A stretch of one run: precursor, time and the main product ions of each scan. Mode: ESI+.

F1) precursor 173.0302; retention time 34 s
[150.0144,1000; 132.0037,208; 122.0194,569; 99.0033,96]

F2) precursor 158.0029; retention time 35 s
[125.0027,1000; 106.9921,445; 97.0077,381; 78.9972,90]

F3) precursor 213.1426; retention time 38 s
[213.1421,1000; 197.1107,93; 195.1318,181; 179.1001,64; 147.0222,25; 145.0430,315; 131.0274,55; 129.0480,197; 127.9695,19; 113.0167,15; 84.9599,13]

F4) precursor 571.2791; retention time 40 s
[571.2772,1000; 526.1987,88; 489.3050,805; 447.2585,211; 285.1680,216; 227.1264,97; 177.1141,58; 133.0861,59; 108.1147,51; 89.0599,216]

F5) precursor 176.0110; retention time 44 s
[176.0135,74; 166.0294,116; 162.0077,108; 158.0032,118; 148.0186,90; 143.9970,175; 125.9866,56; 125.0027,470; 120.9810,63; 117.9800,66; 116.9719,59; 111.0233,39; 106.9921,208; 102.9704,181; 97.0078,106; 84.9599,1000]

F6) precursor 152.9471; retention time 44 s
[139.0183,221; 130.0167,203; 125.0390,370; 121.0081,127; 111.9685,35; 111.0441,30; 111.0234,1000; 108.9614,36; 107.0011,69; 102.9702,81; 102.0221,98; 97.0076,198; 93.0129,71; 88.9910,69; 88.9526,61; 84.9598,337; 78.9973,35]

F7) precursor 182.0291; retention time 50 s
[159.0134,1000; 156.9977,80; 149.9613,32; 144.9976,138; 130.9820,178; 123.9455,31; 116.9663,145; 105.9349,33; 80.9453,31]

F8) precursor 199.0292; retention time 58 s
[176.0135,286; 158.0031,539; 125.0027,1000; 106.9920,481; 100.0757,91; 97.0076,158; 84.9599,76]

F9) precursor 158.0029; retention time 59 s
[125.0027,1000; 106.9921,433; 97.0077,372; 84.9599,42; 78.9973,79]

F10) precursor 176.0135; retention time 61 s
[176.0137,178; 166.0294,38; 158.0032,272; 148.0185,52; 125.0027,1000; 118.0864,46; 106.9921,436; 97.0077,220; 78.9972,48]

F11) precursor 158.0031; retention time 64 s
[125.0027,1000; 106.9921,442; 97.0077,365; 78.9973,93]

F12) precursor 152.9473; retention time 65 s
[130.0170,602; 129.9860,1000; 125.0601,113; 115.9705,96; 111.9687,635; 102.0219,227; 97.0076,214; 88.9527,142]

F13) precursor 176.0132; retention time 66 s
[176.0134,148; 166.0293,32; 158.0030,261; 148.0183,44; 125.0027,1000; 118.0864,31; 106.9921,442; 97.0077,233; 78.9973,39]

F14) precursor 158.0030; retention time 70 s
[125.0027,1000; 106.9921,489; 97.0077,401; 78.9973,92]

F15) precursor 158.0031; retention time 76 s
[125.0027,1000; 106.9921,466; 97.0078,393; 78.9973,102]

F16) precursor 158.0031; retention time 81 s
[125.0028,1000; 106.9921,444; 97.0078,372; 78.9973,88]

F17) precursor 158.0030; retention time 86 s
[125.0026,1000; 106.9920,424; 97.0077,392; 78.9972,80]

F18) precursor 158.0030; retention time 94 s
[125.0027,1000; 106.9921,438; 97.0077,378; 78.9973,89]

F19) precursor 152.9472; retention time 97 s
[130.0169,1000; 129.9785,197; 125.0598,291; 125.0024,292; 111.9688,401; 111.0443,334; 102.0224,212; 97.0078,366; 89.0026,219; 84.0118,176]

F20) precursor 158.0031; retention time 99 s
[125.0026,1000; 106.9920,434; 97.0077,397; 78.9972,96]

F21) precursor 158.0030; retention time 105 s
[125.0026,1000; 106.9920,478; 97.0077,403; 78.9972,91]

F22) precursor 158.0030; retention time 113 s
[125.0026,1000; 106.9920,459; 97.0077,380; 78.9972,96]

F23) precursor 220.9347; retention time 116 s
[198.0013,154; 174.9848,219; 90.9767,1000]

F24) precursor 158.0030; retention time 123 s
[125.0026,1000; 106.9920,437; 97.0077,392; 78.9972,84]

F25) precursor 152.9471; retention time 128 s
[148.0276,180; 130.0169,575; 129.9791,579; 117.9089,126; 111.9685,1000; 111.0439,181; 107.0010,201; 103.9240,138; 102.0216,155; 98.0068,154; 93.0707,165; 89.0018,342; 88.9527,157; 88.0232,171]

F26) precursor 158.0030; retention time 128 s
[125.0026,1000; 106.9920,463; 97.0077,387; 78.9972,88]

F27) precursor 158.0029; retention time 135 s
[125.0026,1000; 106.9920,414; 97.0077,379; 78.9972,88]

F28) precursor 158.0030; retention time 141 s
[125.0026,1000; 106.9920,461; 97.0076,401; 78.9972,90]

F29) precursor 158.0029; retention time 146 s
[125.0026,1000; 106.9920,478; 97.0077,366; 78.9972,90]

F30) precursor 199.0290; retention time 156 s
[176.0132,281; 158.0030,498; 125.0026,1000; 106.9920,439; 100.0756,49; 97.0076,165]

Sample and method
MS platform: Q-Exactive
Method: positive mode
Run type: blank
Dataset: DOM Scripps Pier - 02162016 - concentration
